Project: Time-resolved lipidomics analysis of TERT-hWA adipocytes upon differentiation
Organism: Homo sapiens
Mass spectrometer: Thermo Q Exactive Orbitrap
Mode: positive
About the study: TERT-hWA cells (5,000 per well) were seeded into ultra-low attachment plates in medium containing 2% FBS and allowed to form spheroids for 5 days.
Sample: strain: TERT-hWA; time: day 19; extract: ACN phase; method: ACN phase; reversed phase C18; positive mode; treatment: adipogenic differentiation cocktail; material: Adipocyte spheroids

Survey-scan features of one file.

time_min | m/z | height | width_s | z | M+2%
31.30 | 346.0320 | 5.9e4 | 27 | - | -
31.30 | 279.1944 | 5.6e4 | 45 | - | -
31.34 | 614.8195 | 1.4e5 | 241 | - | -
31.34 | 367.1733 | 9.6e4 | 685 | - | -
31.34 | 309.2838 | 6.0e4 | 29 | - | -
31.34 | 405.2641 | 5.0e4 | 29 | - | -
31.38 | 252.1890 | 1.0e5 | 1047 | - | -
31.38 | 478.1790 | 9.9e4 | 751 | - | -
31.38 | 604.7906 | 5.2e4 | 35 | - | -
31.43 | 344.8662 | 1.3e5 | 1096 | - | -
31.43 | 455.3140 | 8.2e4 | 706 | - | -
31.43 | 665.4616 | 6.2e4 | 37 | - | -
31.47 | 555.4664 | 7.4e4 | 220 | - | -
31.47 | 341.0940 | 6.9e4 | 374 | - | -
31.47 | 372.0664 | 5.1e4 | 40 | - | -
31.52 | 480.8415 | 1.4e5 | 1222 | - | -
31.52 | 469.3299 | 1.3e5 | 767 | - | -
31.52 | 305.2525 | 1.2e5 | 469 | - | -
31.52 | 297.1314 | 1.2e5 | 637 | - | -
31.52 | 420.9687 | 1.1e5 | 225 | - | -
31.52 | 344.2068 | 6.1e4 | 21 | - | -
31.56 | 384.2082 | 1.5e5 | 1044 | - | -
31.56 | 385.1543 | 8.5e4 | 786 | - | -
31.56 | 399.2499 | 7.4e4 | 191 | - | -
31.56 | 362.2272 | 5.7e4 | 34 | - | -
31.56 | 284.3315 | 5.0e4 | 19 | - | -
31.60 | 313.1624 | 1.6e5 | 786 | - | -
31.60 | 255.1212 | 8.4e4 | 807 | - | -
31.60 | 538.1463 | 7.3e4 | 368 | - | -
31.60 | 672.5264 | 6.6e4 | 374 | - | -
31.60 | 381.3413 | 6.1e4 | 119 | - | -
31.60 | 273.1391 | 5.9e4 | 45 | - | -
31.60 | 369.2977 | 5.0e4 | 21 | - | -
31.65 | 293.1731 | 1.3e5 | 868 | - | -
31.65 | 327.1786 | 1.1e5 | 791 | - | -
31.65 | 400.8847 | 6.9e4 | 27 | - | -
31.65 | 441.2107 | 6.6e4 | 64 | - | -
31.65 | 300.1810 | 5.8e4 | 80 | - | -
31.69 | 567.3220 | 1.4e5 | 770 | - | -
31.69 | 301.9007 | 1.1e5 | 661 | - | -
31.69 | 269.0746 | 7.0e4 | 24 | - | -
31.69 | 752.7918 | 6.8e4 | 98 | - | -
31.69 | 777.8131 | 6.5e4 | 29 | - | -
31.69 | 365.1938 | 5.6e4 | 37 | - | -
31.74 | 534.8634 | 1.4e5 | 427 | - | -
31.74 | 309.1313 | 1.1e5 | 749 | - | -
31.74 | 293.2100 | 8.4e4 | 884 | - | -
31.74 | 276.1447 | 6.9e4 | 19 | - | -
31.74 | 470.8126 | 6.5e4 | 125 | - | -
31.74 | 290.9526 | 6.0e4 | 29 | - | -
31.74 | 272.2588 | 5.8e4 | 16 | - | -
31.74 | 387.1360 | 5.3e4 | 32 | - | -
31.74 | 336.2383 | 5.1e4 | 34 | - | -
31.78 | 320.2436 | 7.9e4 | 525 | - | -
31.83 | 400.2975 | 8.1e4 | 560 | - | -
31.83 | 478.9274 | 7.6e4 | 183 | - | -
31.83 | 468.8156 | 7.5e4 | 77 | - | -
31.83 | 279.1803 | 7.0e4 | 711 | - | -
31.83 | 456.2303 | 6.2e4 | 56 | - | -
31.83 | 353.1939 | 6.0e4 | 95 | - | -
31.83 | 309.2837 | 5.2e4 | 11 | - | -
31.87 | 352.2483 | 1.2e5 | 669 | - | -
31.87 | 285.1693 | 7.7e4 | 663 | - | -
31.87 | 555.1776 | 5.7e4 | 37 | - | -
31.91 | 538.8005 | 6.9e4 | 27 | - | -
31.91 | 310.2004 | 6.2e4 | 56 | - | -
31.91 | 274.1715 | 6.0e4 | 40 | - | -
31.91 | 665.4608 | 6.0e4 | 13 | - | -
31.96 | 281.1736 | 1.7e5 | 1001 | - | -
31.96 | 333.3002 | 1.1e5 | 802 | - | -
31.96 | 341.9301 | 8.2e4 | 467 | - | -
31.96 | 307.3042 | 5.0e4 | 56 | - | -
32.00 | 325.1628 | 1.5e5 | 650 | - | -
32.00 | 709.8258 | 8.0e4 | 236 | - | -
32.05 | 341.1576 | 1.7e5 | 647 | - | -
32.05 | 337.2352 | 9.4e4 | 954 | - | -
32.05 | 670.8382 | 8.1e4 | 236 | - | -
32.05 | 498.4006 | 6.1e4 | 72 | - | -
32.05 | 446.8883 | 5.2e4 | 26 | - | -
32.09 | 356.2795 | 1.5e5 | 650 | - | -
32.09 | 548.8291 | 1.3e5 | 241 | - | -
32.09 | 352.9832 | 1.1e5 | 284 | - | -
32.09 | 331.2236 | 1.0e5 | 994 | - | -
32.09 | 276.2174 | 8.1e4 | 56 | - | -
32.09 | 399.2003 | 7.4e4 | 661 | - | -
32.09 | 298.2460 | 6.9e4 | 650 | - | -
32.09 | 283.1754 | 6.7e4 | 45 | - | -
32.09 | 777.8133 | 6.5e4 | 51 | - | -
32.09 | 702.5367 | 6.3e4 | 66 | - | -
32.09 | 624.9315 | 5.5e4 | 37 | - | -
32.09 | 257.1749 | 5.4e4 | 34 | - | -
32.09 | 344.0351 | 5.3e4 | 32 | - | -
32.14 | 412.8538 | 1.6e5 | 1243 | - | -
32.14 | 381.1891 | 1.0e5 | 658 | - | -
32.14 | 568.3252 | 6.2e4 | 143 | - | -
32.14 | 349.2372 | 5.7e4 | 37 | - | -
32.14 | 286.1654 | 5.6e4 | 26 | - | -
32.14 | 357.2041 | 5.0e4 | 27 | - | -
32.14 | 305.1722 | 4.7e4 | 34 | - | -
32.18 | 385.1842 | 1.2e5 | 743 | - | -
32.18 | 738.8258 | 7.1e4 | 138 | - | -
32.18 | 371.1014 | 6.3e4 | 103 | - | -
32.22 | 462.1475 | 7.0e4 | 51 | - | -
32.22 | 613.1839 | 6.5e4 | 472 | - | -
32.22 | 252.0507 | 6.5e4 | 21 | - | -
32.22 | 267.2320 | 6.4e4 | 101 | - | -
32.22 | 288.2173 | 6.1e4 | 48 | - | -
32.22 | 832.2419 | 6.0e4 | 61 | - | -
32.22 | 601.4723 | 6.0e4 | 53 | - | -
32.27 | 306.9435 | 1.3e5 | 416 | - | -
32.27 | 682.8071 | 1.2e5 | 196 | - | -
32.27 | 442.3021 | 1.1e5 | 1010 | - | -
32.27 | 276.1447 | 6.8e4 | 21 | - | -
32.27 | 268.1992 | 6.7e4 | 82 | - | -
32.27 | 672.5268 | 6.6e4 | 29 | - | -
32.27 | 439.8726 | 6.2e4 | 82 | - | -
32.27 | 400.8846 | 6.1e4 | 19 | - | -
32.27 | 311.2948 | 5.3e4 | 29 | - | -
32.31 | 349.0605 | 1.7e5 | 780 | - | -
32.31 | 284.9936 | 1.5e5 | 615 | - | -
32.31 | 281.1364 | 9.8e4 | 759 | - | -
32.31 | 497.4251 | 9.5e4 | 501 | - | -
32.31 | 260.1941 | 9.4e4 | 685 | - | -
32.31 | 283.2261 | 8.6e4 | 967 | - | -
32.31 | 684.8041 | 8.4e4 | 143 | - | -
32.31 | 585.4494 | 6.3e4 | 16 | - | -
32.31 | 478.9275 | 6.3e4 | 29 | - | -
32.31 | 387.1363 | 6.2e4 | 21 | - | -
32.31 | 281.2109 | 5.5e4 | 37 | - | -
32.31 | 371.8851 | 5.1e4 | 29 | - | -
32.36 | 415.2731 | 1.8e5 | 1122 | - | -
32.36 | 344.2281 | 1.3e5 | 903 | - | -
32.36 | 253.1420 | 1.2e5 | 834 | - | -
32.36 | 385.2355 | 1.1e5 | 759 | - | -
32.36 | 265.1421 | 1.0e5 | 578 | - | -
32.36 | 588.5531 | 7.4e4 | 117 | - | -
32.36 | 369.2978 | 6.9e4 | 19 | - | -
32.36 | 402.3583 | 6.2e4 | 21 | - | -
32.36 | 310.2230 | 5.9e4 | 21 | - | -
32.40 | 272.1496 | 1.7e5 | 730 | - | -
32.40 | 283.1524 | 1.5e5 | 711 | - | -
32.40 | 616.8164 | 1.0e5 | 212 | - | -
32.40 | 641.8383 | 1.0e5 | 273 | - | -
32.40 | 750.7944 | 9.7e4 | 164 | - | -
32.40 | 353.1575 | 8.2e4 | 642 | - | -
32.40 | 818.7815 | 7.7e4 | 146 | - | -
32.40 | 309.2837 | 6.0e4 | 29 | - | -
32.40 | 806.8131 | 5.7e4 | 16 | - | -
32.40 | 272.2589 | 5.4e4 | 45 | - | -
32.44 | 505.8637 | 1.5e5 | 305 | - | -
32.44 | 573.8510 | 1.3e5 | 225 | - | -
32.44 | 351.1783 | 7.2e4 | 560 | - | -
32.49 | 286.9076 | 1.2e5 | 284 | - | -
32.49 | 265.1050 | 7.2e4 | 315 | - | -
32.53 | 262.0507 | 1.7e5 | 358 | - | -
32.53 | 301.1634 | 6.1e4 | 37 | - | -
32.53 | 429.3194 | 5.9e4 | 80 | - | -
32.58 | 612.8794 | 1.8e5 | 146 | 1 | -
32.58 | 626.8453 | 1.8e5 | 74 | - | -
32.58 | 651.8675 | 1.7e5 | 101 | - | -
32.58 | 694.8334 | 1.6e5 | 16 | - | -
32.58 | 277.9106 | 1.6e5 | 21 | - | -
32.58 | 680.8672 | 1.5e5 | 66 | - | -
32.58 | 719.8550 | 1.4e5 | 24 | - | -
32.58 | 787.8421 | 1.3e5 | 21 | - | -
32.58 | 399.3086 | 1.3e5 | 21 | - | -
32.58 | 311.2562 | 1.2e5 | 1192 | - | -
32.58 | 748.8553 | 1.2e5 | 27 | - | -
32.58 | 345.8979 | 1.2e5 | 13 | - | -
32.58 | 355.2819 | 1.2e5 | 85 | - | -
32.58 | 629.8639 | 1.1e5 | 13 | - | -
32.58 | 488.9563 | 1.1e5 | 202 | - | -
32.58 | 335.1749 | 9.3e4 | 605 | - | -
32.58 | 315.1787 | 8.8e4 | 964 | - | -
32.58 | 269.0746 | 8.6e4 | 61 | - | -
32.58 | 388.2548 | 7.9e4 | 924 | - | -
32.58 | 430.2658 | 7.0e4 | 11 | - | -
32.62 | 269.2096 | 1.9e5 | 1149 | - | -
32.62 | 935.8064 | 1.7e5 | 8 | - | -
32.62 | 964.7857 | 1.7e5 | 13 | - | -
32.62 | 663.8565 | 1.7e5 | 11 | - | -
32.62 | 261.1102 | 1.7e5 | 1050 | - | -
32.62 | 635.3783 | 1.6e5 | 8 | - | -
32.62 | 259.1522 | 1.6e5 | 19 | - | -
32.62 | 443.3349 | 1.6e5 | 37 | - | -
32.62 | 867.8192 | 1.6e5 | 11 | - | -
32.62 | 457.2778 | 1.6e5 | 19 | - | -
32.62 | 1032.7734 | 1.5e5 | 13 | - | -
32.62 | 1003.7931 | 1.4e5 | 11 | - | -
32.62 | 413.8854 | 1.4e5 | 11 | - | -
32.62 | 257.1366 | 1.3e5 | 103 | - | -
32.62 | 969.8008 | 1.3e5 | 8 | - | -
32.62 | 284.3315 | 1.2e5 | 13 | - | -
32.62 | 762.8212 | 1.2e5 | 16 | - | -
32.62 | 816.8433 | 1.2e5 | 16 | - | -
32.62 | 270.9781 | 1.2e5 | 13 | - | -
32.62 | 855.8295 | 1.1e5 | 13 | - | -
32.62 | 261.1313 | 1.1e5 | 19 | - | -
32.62 | 830.8092 | 1.0e5 | 16 | - | -
32.62 | 952.8208 | 9.6e4 | 13 | - | -
